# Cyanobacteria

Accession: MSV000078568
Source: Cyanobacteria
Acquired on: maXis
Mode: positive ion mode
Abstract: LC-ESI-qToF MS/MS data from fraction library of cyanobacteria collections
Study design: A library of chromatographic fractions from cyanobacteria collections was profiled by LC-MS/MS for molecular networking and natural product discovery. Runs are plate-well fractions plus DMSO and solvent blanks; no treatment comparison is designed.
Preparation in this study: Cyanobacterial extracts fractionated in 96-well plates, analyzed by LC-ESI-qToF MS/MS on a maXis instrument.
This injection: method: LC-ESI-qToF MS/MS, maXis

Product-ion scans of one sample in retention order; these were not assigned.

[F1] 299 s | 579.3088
**dominant (over 30%)** 149.025 186.084 232.118 353.265 354.271 425.220 427.225 477.211 544.823 577.396

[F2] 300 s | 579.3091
**dominant (over 30%)** 353.264
**intermediate (10 to 30%)** 117.069 150.023 235.132 354.269 421.199 500.208 535.682 544.330 544.823

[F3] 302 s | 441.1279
**dominant (over 30%)** 139.085 439.110
**intermediate (10 to 30%)** 310.939 353.203 357.140 438.283 438.317 438.788
**minor (up to 10%)** 423.219 423.336

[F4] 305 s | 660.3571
**dominant (over 30%)** 610.286 642.319 643.320
**intermediate (10 to 30%)** 359.196 574.307 601.255 611.291 612.283 644.316 657.283

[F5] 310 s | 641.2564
**dominant (over 30%)** 479.828 495.208 509.179 510.223 554.211 555.213 569.238 628.302
**intermediate (10 to 30%)** 241.027 520.205

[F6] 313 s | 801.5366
**dominant (over 30%)** 208.108 265.115 304.237 311.100 360.254 377.168 517.179 575.361 660.250 660.966

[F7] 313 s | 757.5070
**dominant (over 30%)** 115.054 154.116 373.151 522.079 554.843 595.140 607.213 683.313 688.458 754.391

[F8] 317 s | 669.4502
**dominant (over 30%)** 130.083 212.167 240.162 287.175 318.200 393.193 458.263 459.274 517.841 604.325

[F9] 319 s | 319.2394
**dominant (over 30%)** 301.212
**intermediate (10 to 30%)** 162.971 240.986 302.216
**minor (up to 10%)** 142.077 242.291 283.197 303.219 317.178 317.209

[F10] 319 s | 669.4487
**dominant (over 30%)** 130.086 296.136 358.214 458.266 459.267
**intermediate (10 to 30%)** 134.096 212.164 277.149 297.178 667.275

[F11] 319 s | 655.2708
**dominant (over 30%)** 495.238 523.201 534.225 539.225 551.224 552.241 553.202 568.228 569.227 595.211

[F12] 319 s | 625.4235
**dominant (over 30%)** 135.118 232.129 311.097 391.212 474.902 475.900 537.250 540.262 569.111 623.261

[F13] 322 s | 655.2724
**dominant (over 30%)** 539.226 553.210 568.232
**intermediate (10 to 30%)** 495.239 523.196 525.210 540.230 551.225 554.205 569.233

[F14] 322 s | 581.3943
**dominant (over 30%)** 207.107 358.082 406.129 460.043 469.230 497.203 552.249 561.265 565.200 568.183

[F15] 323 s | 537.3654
**dominant (over 30%)** 146.114 170.099 186.103 194.113 256.113 289.070 383.199 449.188 455.045 486.311

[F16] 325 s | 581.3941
**dominant (over 30%)** 151.146 284.103 371.174 424.145 433.410 537.545 549.213 578.287 578.419 579.291

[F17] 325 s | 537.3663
**dominant (over 30%)** 167.083 236.097 243.124 300.117 335.080 348.091 486.719 489.480 507.660 526.683

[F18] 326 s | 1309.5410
**dominant (over 30%)** 655.236 656.241 657.240
**minor (up to 10%)** 345.210 524.239 657.317 658.241 894.366 936.534 1087.479

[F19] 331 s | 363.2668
**dominant (over 30%)** 361.234
**minor (up to 10%)** 195.093 238.055 285.148 315.195 319.785 322.074 329.247 354.105 361.043

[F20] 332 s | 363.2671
**dominant (over 30%)** 361.233
**intermediate (10 to 30%)** 226.956 324.099
**minor (up to 10%)** 107.051 119.096 212.092 252.918 259.112 265.190 332.102

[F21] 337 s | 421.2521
**dominant (over 30%)** 114.027 146.980 153.076 160.013 343.139 343.179 343.223 345.122 419.143 419.276

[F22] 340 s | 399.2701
**dominant (over 30%)** 199.074 299.162
**intermediate (10 to 30%)** 321.239
**minor (up to 10%)** 143.011 200.077 225.088 300.165 322.240 327.180 370.004

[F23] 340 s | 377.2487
**dominant (over 30%)** 184.968 207.061 213.088 226.040 280.086 301.208 302.134 340.105 362.143 375.082

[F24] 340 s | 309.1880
**dominant (over 30%)** 129.070 161.100 172.138 179.050 207.208 270.256 273.112 279.087 293.240 294.243

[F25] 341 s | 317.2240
**dominant (over 30%)** 315.190 315.225
**minor (up to 10%)** 115.963 177.159 237.227 240.990 244.093 246.085 282.096 283.209

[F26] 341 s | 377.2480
**dominant (over 30%)** 132.957 139.031 153.064 157.044 198.043 213.086 221.113 235.175 340.101 358.090

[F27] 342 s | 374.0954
**dominant (over 30%)** 145.058 293.208 294.215 305.201 306.208 338.101 340.121 371.162 371.240 372.166

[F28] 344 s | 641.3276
**dominant (over 30%)** 465.225 533.253 536.246 538.256 539.261 540.265 623.290 624.275
**intermediate (10 to 30%)** 317.212 534.250

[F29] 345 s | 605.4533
**dominant (over 30%)** 229.062 231.118 233.016 317.211 458.218 531.605 561.228 561.700 597.746 600.284

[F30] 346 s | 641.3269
**dominant (over 30%)** 477.222 533.256 536.241 538.254 539.263 540.270 605.274 606.277 623.284 624.286

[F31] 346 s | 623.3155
**dominant (over 30%)** 477.228 491.267 500.226 505.261 536.234 545.247 546.253 547.264 579.297 580.297

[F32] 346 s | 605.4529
**dominant (over 30%)** 189.160 333.210 334.275 353.177 420.212 439.977 479.096 537.352 579.226 603.403

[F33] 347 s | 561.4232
**dominant (over 30%)** 220.939 276.053 365.186 372.418 377.199 407.337 453.717 485.091 501.165 559.374

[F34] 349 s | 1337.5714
**dominant (over 30%)** 669.254 670.258
**intermediate (10 to 30%)** 671.261
**minor (up to 10%)** 568.227 672.257

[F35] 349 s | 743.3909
**dominant (over 30%)** 281.129 287.157 359.161 377.169 503.194 593.226 613.223 675.319 707.326 725.338

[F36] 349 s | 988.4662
**dominant (over 30%)** 673.282 695.271 769.306 770.301 871.332 892.404
**intermediate (10 to 30%)** 501.138 692.238 696.273 870.359

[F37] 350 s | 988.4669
**dominant (over 30%)** 673.291 674.289 691.236 695.269 769.308 770.302 771.308 892.403 893.400 944.392

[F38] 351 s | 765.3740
**dominant (over 30%)** 293.202 450.198 542.702 550.223 594.210 691.295 693.300 703.336 704.327
**intermediate (10 to 30%)** 552.210

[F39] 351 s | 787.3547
**dominant (over 30%)** 523.125 524.129 525.122 691.300 692.305 693.303 713.280 714.275 715.278
**intermediate (10 to 30%)** 382.036

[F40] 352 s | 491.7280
**dominant (over 30%)** 382.147
**intermediate (10 to 30%)** 296.094 320.113 373.142 383.145
**minor (up to 10%)** 168.992 220.121 282.071 297.092 384.141

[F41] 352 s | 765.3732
**dominant (over 30%)** 550.217 596.201 691.295 703.330
**intermediate (10 to 30%)** 450.197 551.219 595.201 704.337 721.355 748.319

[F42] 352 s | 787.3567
**dominant (over 30%)** 523.122 691.300 692.295 713.280 714.279
**intermediate (10 to 30%)** 524.125 525.119 526.123 682.254 693.293

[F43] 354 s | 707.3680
**dominant (over 30%)** 705.472
**minor (up to 10%)** 296.096 415.135 499.184 514.111 577.894 636.182 685.271 703.432 705.228

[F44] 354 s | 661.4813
**dominant (over 30%)** 261.147 271.095 327.080 345.114 358.206 371.162 485.244 492.208 495.222 495.706

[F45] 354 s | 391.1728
**dominant (over 30%)** 178.047 202.094 251.040 279.163 311.097 333.693 343.103 360.170 361.336 389.265

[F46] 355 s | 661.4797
**dominant (over 30%)** 163.145 227.203 371.086 376.697 454.191 491.697 494.734 502.703 616.992 638.292

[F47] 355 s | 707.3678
**dominant (over 30%)** 705.474
**intermediate (10 to 30%)** 219.061
**minor (up to 10%)** 121.061 199.108 221.021 305.091 317.122 349.145 362.926 552.211

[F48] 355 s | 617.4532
**dominant (over 30%)** 134.100 217.097 266.085 316.190 317.231 322.135 324.257 492.704 529.362 576.359

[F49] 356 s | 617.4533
**dominant (over 30%)** 146.104 151.178 202.992 317.204 412.208 449.154 492.206 526.158 538.861 552.170

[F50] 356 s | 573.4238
**dominant (over 30%)** 241.133 272.086 301.069 334.159 348.190 476.130 511.128 527.259 571.216 571.440

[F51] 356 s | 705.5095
**dominant (over 30%)** 291.243 317.065 317.103 357.164 365.137 371.175 446.206 516.669 587.156 703.248

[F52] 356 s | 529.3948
**dominant (over 30%)** 100.114 284.130 364.859 367.132 439.267 501.825 515.172 519.246 526.340 527.355

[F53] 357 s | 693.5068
**dominant (over 30%)** 203.162 256.186 371.156 389.215 403.678 419.257 505.201 536.756 539.046 564.959

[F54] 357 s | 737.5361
**dominant (over 30%)** 277.092 329.077 371.140 372.170 431.146 484.925 543.139 719.107 733.552 735.431

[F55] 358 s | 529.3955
**dominant (over 30%)** 123.104 226.104 232.081 300.045 312.039 374.229 395.139 451.241 468.702 526.334

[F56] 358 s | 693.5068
**dominant (over 30%)** 184.987 288.093 303.145 371.158 425.286 460.966 478.199 514.396 541.202 575.257

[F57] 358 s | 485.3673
**dominant (over 30%)** 139.085 158.965 202.108 233.178 365.150 383.153 401.161 405.664 475.158 483.113

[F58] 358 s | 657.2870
**dominant (over 30%)** 469.190 470.190 484.215 511.242 521.210 522.227 565.212 583.215 654.246 655.268

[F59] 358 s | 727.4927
**dominant (over 30%)** 202.131 316.176 348.172 372.253 390.700 393.093 506.209 635.440 644.109 661.445

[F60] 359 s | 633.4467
**dominant (over 30%)** 226.940 247.204 263.120 303.024 313.232 468.177 578.752 587.234 599.343 631.211
